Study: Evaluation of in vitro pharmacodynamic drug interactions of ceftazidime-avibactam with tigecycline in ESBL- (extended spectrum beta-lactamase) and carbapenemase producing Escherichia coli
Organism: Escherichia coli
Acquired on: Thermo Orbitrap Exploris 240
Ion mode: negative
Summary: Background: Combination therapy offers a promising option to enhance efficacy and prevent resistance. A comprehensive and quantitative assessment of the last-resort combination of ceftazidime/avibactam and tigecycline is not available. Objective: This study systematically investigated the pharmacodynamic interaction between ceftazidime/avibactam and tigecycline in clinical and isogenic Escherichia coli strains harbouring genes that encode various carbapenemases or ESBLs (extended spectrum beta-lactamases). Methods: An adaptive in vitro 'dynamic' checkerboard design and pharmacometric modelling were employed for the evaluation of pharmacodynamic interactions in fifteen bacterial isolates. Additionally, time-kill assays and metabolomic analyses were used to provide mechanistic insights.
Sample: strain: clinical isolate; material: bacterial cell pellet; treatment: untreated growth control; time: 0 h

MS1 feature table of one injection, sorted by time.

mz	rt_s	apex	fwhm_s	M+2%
87.009	248	5.2e5	4	-
259.130	249	2.3e5	13	-
283.069	249	1.0e5	11	-
116.929	250	1.8e5	23	-
171.068	250	1.2e5	2	-
157.052	250	7.4e4	2	-
106.041	251	9.8e5	2	-
236.953	251	8.1e4	40	-
61.018	252	2.1e6	13	-
141.017	252	1.2e6	13	-
132.868	252	5.1e5	4	-
177.078	255	9.6e4	11	-
133.992	256	9.5e4	82	-
132.868	256	5.6e5	6	-
106.041	258	7.3e5	4	-
169.089	259	1.2e5	19	-
65.015	261	3.9e5	9	-
109.041	261	1.9e5	3	-
145.052	261	1.2e5	4	-
107.036	261	1.1e5	3	-
132.057	261	1.0e5	3	-
107.045	261	9.6e4	3	-
124.052	261	8.0e4	4	-
157.052	261	7.6e4	3	-
217.018	262	1.0e5	9	-
267.074	263	1.6e6	12	1
132.868	263	5.8e5	6	-
136.863	263	1.5e5	11	-
65.015	263	2.8e5	6	-
61.988	263	7.8e4	4	-
179.038	264	1.1e5	10	-
106.041	265	8.7e5	2	-
109.041	265	8.7e4	9	-
141.017	266	1.3e6	9	-
156.991	268	3.4e5	30	-
208.935	270	9.1e4	48	-
146.966	271	9.1e5	11	-
241.120	272	2.3e5	12	-
261.125	273	4.3e5	13	-
169.089	273	1.6e5	16	-
61.018	274	2.1e6	9	-
259.076	274	2.5e5	12	7
141.017	275	1.3e6	6	-
130.087	275	6.7e5	22	-
61.018	275	2.0e6	3	-
137.105	275	1.8e6	21	-
179.038	275	1.0e5	3	-
106.041	276	4.9e5	3	-
65.015	276	3.0e5	4	-
61.018	276	2.0e6	4	-
61.018	278	2.1e6	3	-
73.030	278	5.8e5	3	-
137.105	278	1.9e6	5	-
146.966	278	1.1e6	3	-
156.991	278	3.4e5	4	-
65.015	279	3.0e5	20	-
179.038	279	9.4e4	4	-
136.863	280	2.0e5	12	-
180.924	280	1.7e5	52	-
61.018	281	2.1e6	2	-
179.038	281	9.3e4	2	-
141.017	282	1.4e6	6	-
132.868	282	7.5e5	16	-
73.030	283	7.9e5	5	-
182.922	283	7.3e4	22	-
137.105	285	2.2e6	6	-
155.002	286	2.8e5	71	-
115.040	286	2.3e5	14	-
106.041	287	2.4e5	3	-
73.030	288	9.3e5	11	-
170.087	288	9.4e4	4	-
136.863	289	2.2e5	9	-
179.038	289	9.4e4	8	-
61.018	290	2.2e6	13	-
169.089	290	7.6e5	5	-
171.095	290	6.7e5	6	-
153.065	290	6.2e5	5	-
132.868	291	9.2e5	11	-
170.122	291	1.1e5	4	-
150.042	292	7.0e5	6	-
136.863	292	2.3e5	3	-
134.865	293	4.6e5	31	-
170.061	293	1.2e5	7	-
268.178	293	9.7e4	11	-
246.075	294	1.1e5	14	-
130.088	295	9.8e5	15	-
170.087	295	3.6e5	5	-
132.868	295	9.1e5	6	-
136.863	295	2.2e5	39	-
222.044	295	1.2e5	10	-
271.044	295	9.0e4	17	-
346.054	295	8.2e4	11	-
267.233	296	2.2e5	166	-
171.089	296	1.9e5	11	-
241.120	296	1.0e5	9	-
255.070	296	4.1e5	16	-
376.154	296	2.4e5	11	-
282.252	296	1.9e5	183	-
170.098	296	1.8e5	11	-
344.058	296	1.7e5	11	-
357.153	296	1.6e5	11	-
278.001	296	8.4e4	11	-
388.074	296	7.7e4	14	-
346.027	297	1.6e5	14	-
308.127	297	8.2e4	9	-
379.147	298	3.2e5	11	-
268.069	298	2.6e5	17	-
572.228	298	7.8e4	6	-
357.176	298	7.7e4	21	-
641.091	298	7.2e4	241	-
439.159	298	7.1e4	9	-
169.089	298	1.8e6	11	-
252.095	298	6.5e5	17	-
363.174	298	5.5e5	10	-
147.045	298	2.4e5	12	-
328.081	298	1.4e5	9	-
228.051	298	1.3e5	16	-
423.182	298	1.2e5	9	13
373.127	298	1.1e5	10	-
461.150	298	8.3e4	8	-
153.065	299	1.5e6	12	-
305.956	299	2.4e5	12	-
290.100	299	2.2e5	9	-
303.959	299	2.1e5	11	-
312.104	299	1.9e5	14	-
227.104	300	7.5e5	9	-
321.101	300	7.3e4	11	-
132.868	300	6.6e5	26	-
307.954	300	1.1e5	13	-
170.100	300	9.1e4	8	-
249.049	300	8.6e4	12	-
130.088	301	1.7e6	7	-
171.095	301	1.2e6	3	-
73.030	301	8.0e5	5	-
170.063	301	1.4e5	3	-
355.188	303	1.1e5	43	-
73.030	304	7.7e5	5	-
330.186	304	1.1e5	13	-
141.017	305	1.6e6	22	-
73.030	307	7.5e5	6	-
65.015	307	2.4e5	33	-
243.062	308	6.1e5	10	-
306.058	309	1.1e5	10	-
179.038	311	1.1e5	46	-
223.799	311	1.7e5	46	-
290.181	311	1.7e5	10	-
279.116	312	2.4e5	13	-
137.109	312	1.3e5	2	-
272.099	312	9.1e4	12	-
297.198	313	2.4e5	9	-
336.149	313	7.6e4	11	-
136.101	314	8.6e5	11	-
219.108	314	7.1e5	14	-
131.091	314	5.2e5	11	-
212.091	314	2.8e5	13	-
221.801	314	1.5e5	49	-
313.172	314	1.5e5	9	-
357.207	314	1.2e5	10	-
306.155	314	1.1e5	9	-
233.093	314	9.7e4	10	-
313.931	314	9.6e4	22	-
195.063	314	8.7e4	11	-
350.190	314	8.2e4	11	-
316.079	314	7.4e4	11	-
235.082	314	2.7e5	14	-
343.166	314	2.1e5	11	-
235.954	315	1.3e5	27	-
228.065	315	1.1e5	11	-
215.065	315	7.3e4	16	-
295.094	316	1.4e5	14	-
225.796	316	1.0e5	30	-
130.089	316	1.3e5	6	-
61.018	318	2.1e6	2	-
137.108	318	2.9e5	8	-
164.058	318	2.3e5	10	-
137.109	318	8.8e4	3	-
176.826	319	7.2e4	9	-
106.041	319	2.6e5	2	-
170.833	321	1.2e6	17	-
156.991	321	4.7e5	46	-
209.949	324	2.6e5	36	-
174.827	324	1.5e5	18	-
106.041	324	1.4e5	3	-
176.826	324	1.0e5	6	-
201.026	324	1.7e6	46	-
61.018	326	2.1e6	5	-
281.249	326	9.3e5	340	-
180.924	326	1.4e5	15	-
197.852	328	9.7e5	29	-
195.855	328	8.7e5	27	-
176.826	328	9.6e4	6	-
141.017	329	1.7e6	24	-
201.848	329	1.8e5	26	-
199.851	329	1.8e5	29	-
73.030	329	5.5e5	3	-
274.093	330	6.8e5	8	-
337.089	330	4.9e5	9	3
199.849	330	2.5e5	30	-
156.991	331	4.9e5	19	-
174.829	331	2.8e5	24	-
73.030	331	6.0e5	13	-
136.101	332	3.1e5	7	-
132.868	333	5.7e5	19	-
227.140	335	4.8e5	20	-
172.832	335	2.3e5	30	-
61.018	336	2.2e6	14	-
137.101	336	1.3e5	9	-
174.829	338	2.9e5	12	-
168.836	338	1.1e6	36	-
170.833	339	1.8e6	19	47
279.116	339	2.8e5	13	-
65.015	339	2.3e5	55	-
272.969	339	1.2e5	14	-
357.207	339	1.1e5	9	-
290.181	339	7.7e4	9	-
155.010	340	2.9e5	8	-
222.082	340	2.1e5	18	-
343.166	340	1.4e5	11	-
179.038	340	1.3e5	19	-
239.988	340	1.1e5	8	-
313.172	340	1.0e5	8	-
162.940	340	8.5e4	61	-
297.198	341	1.6e5	10	-
136.101	341	8.9e5	4	4
219.108	341	7.2e5	13	-
235.082	341	3.2e5	13	-
136.108	341	1.8e5	9	20
212.091	341	1.7e5	13	-
270.972	341	1.1e5	11	-
170.833	342	1.6e6	3	-
295.094	342	1.7e5	13	-
176.826	342	1.1e5	6	-
137.108	343	1.1e5	6	-
281.099	343	7.5e4	14	-
61.018	345	2.1e6	4	-
170.833	345	1.2e6	3	-
61.018	346	2.1e6	2	-
141.017	346	1.7e6	7	-
132.868	346	5.6e5	4	-
156.991	346	5.2e5	4	-
89.025	348	2.9e5	74	-
61.018	349	2.0e6	4	-
141.017	350	1.8e6	5	-
296.074	350	4.8e5	7	3
225.088	350	8.6e4	9	-
61.018	350	2.0e6	4	-
269.055	350	2.1e5	7	-
134.866	350	1.8e5	41	-
182.922	351	7.6e4	19	-
145.051	351	7.1e4	7	-
83.025	352	2.9e5	120	-
136.863	352	1.5e5	20	-
132.868	353	6.0e5	6	-
156.991	353	5.7e5	5	-
180.924	353	1.8e5	20	-
61.018	353	2.1e6	6	-
217.003	353	1.3e6	42	-
233.078	353	2.3e5	8	-
343.166	353	9.3e4	11	-
236.971	354	7.8e4	74	-
143.046	354	7.4e4	8	-
98.025	355	7.4e4	15	-
141.017	356	1.7e6	6	-
89.024	356	6.7e5	16	-
134.865	356	3.1e5	40	-
136.863	356	1.4e5	6	-
227.104	358	8.8e4	7	-
179.038	358	8.6e4	4	-
213.125	358	1.2e5	16	-
102.056	359	2.4e5	13	-
234.976	359	2.0e5	82	-
147.066	360	7.2e4	16	-
136.863	361	1.6e5	7	-
156.991	362	5.7e5	5	-
203.023	362	2.9e5	91	-
202.026	362	2.4e5	90	-
123.902	362	1.8e5	70	-
360.119	362	1.2e5	11	-
292.093	362	8.2e4	10	-
132.868	362	6.2e5	7	-
133.051	362	1.0e5	13	-
217.003	363	1.4e6	8	-
187.109	363	1.6e5	7	-
141.017	363	1.8e6	7	-
180.042	363	9.4e4	6	-
201.026	364	2.2e6	72	-
235.974	365	3.2e5	96	-
283.029	365	8.4e4	27	16
217.003	367	1.4e6	35	-
61.018	367	2.1e6	11	-
170.092	367	6.3e5	6	-
148.044	367	3.3e5	13	-
176.826	367	1.2e5	3	-
78.919	368	3.9e5	3	-
240.970	368	2.2e5	75	-
61.018	369	2.1e6	6	-
80.917	369	4.5e5	7	-
169.850	369	1.3e5	7	-
165.895	369	1.0e5	7	-
214.783	370	2.2e6	6	85
260.731	370	6.9e5	4	54
258.733	370	6.2e5	4	-
218.778	370	5.7e5	6	41
156.991	370	5.6e5	6	-
78.919	370	4.3e5	4	-
222.765	370	4.2e5	6	-
241.802	370	3.7e5	6	75
224.763	370	3.2e5	6	-
256.735	370	2.7e5	4	-
239.805	370	2.3e5	6	-
220.767	370	1.8e5	6	-
264.727	370	1.4e5	4	-
202.029	370	1.3e5	96	-
167.852	370	8.2e4	7	-
304.681	370	8.1e4	4	-
212.786	370	1.2e6	6	-
178.816	370	7.6e5	9	-
163.897	370	9.6e4	7	-
182.811	370	8.5e4	9	-
302.683	370	7.3e4	4	-
180.813	371	2.4e5	9	-
333.872	371	2.1e5	6	83
242.967	371	1.3e5	71	-
245.798	371	1.1e5	6	-
137.105	372	1.2e6	18	-
176.818	372	5.5e5	9	-
331.874	372	1.2e5	6	-
244.965	372	8.6e4	73	-
298.030	372	7.7e4	5	-
337.867	372	7.3e4	7	-
154.060	373	1.3e5	4	-
282.085	373	1.3e5	7	-
170.092	373	6.1e5	10	-
61.987	373	7.5e4	9	-
230.047	374	9.6e4	14	-
346.027	374	9.5e4	11	-
132.868	375	6.3e5	4	-
239.035	375	3.7e5	16	-
296.069	375	2.1e5	14	18
356.172	375	1.8e5	17	-
312.047	375	1.6e5	12	-
255.009	375	9.6e4	13	-
391.114	375	8.5e4	9	-
278.001	375	7.6e4	9	-
148.044	375	1.7e6	11	-
289.922	375	8.1e5	9	42
287.925	375	6.8e5	9	-
236.061	375	5.2e5	14	-
156.054	375	5.0e5	10	-
293.917	375	1.6e5	9	-
153.061	375	1.6e5	11	52
283.908	375	1.4e5	8	-
281.911	375	1.1e5	9	-
162.940	375	1.0e5	29	-
235.954	375	9.5e4	14	-
105.051	375	9.3e4	11	-
325.091	375	9.0e4	9	-
291.099	375	8.3e4	7	-
217.120	375	8.1e4	9	-
285.905	375	7.4e4	8	-
153.054	376	4.6e5	11	-
172.832	376	3.9e5	16	-
130.088	376	3.3e5	4	-
331.105	376	2.8e5	9	-
252.035	376	2.2e5	14	-
347.079	376	1.7e5	9	-
61.018	377	2.1e6	10	-
111.020	377	2.1e5	165	-
136.863	377	1.6e5	19	-
227.990	377	7.1e4	11	-
150.040	377	7.6e4	11	-
212.016	378	1.6e5	13	-
73.030	378	4.7e5	2	-
254.080	378	3.2e5	7	35
351.971	378	2.0e5	6	-
201.848	378	1.6e5	12	-
88.040	378	1.3e5	9	-
437.215	379	3.0e5	5	-
353.968	379	2.5e5	6	49
303.081	379	9.5e4	6	-
89.024	380	7.6e5	13	-
134.865	380	3.1e5	14	-
176.826	381	3.1e5	12	-
179.038	381	9.9e4	33	-
141.017	383	1.9e6	20	-
201.848	383	2.1e5	7	-
173.831	384	2.4e5	16	-
198.853	384	8.2e4	26	-
73.030	385	4.8e5	6	-
119.947	386	8.3e4	27	-
61.018	386	2.1e6	8	-
132.868	386	4.5e5	4	-
146.966	387	2.1e6	36	-
174.827	387	3.6e5	33	-
199.849	387	3.4e5	28	-
61.018	388	2.0e6	5	-
197.852	388	1.4e6	26	-
195.855	388	1.2e6	20	-
174.829	388	1.1e6	31	-
176.826	388	3.9e5	11	-
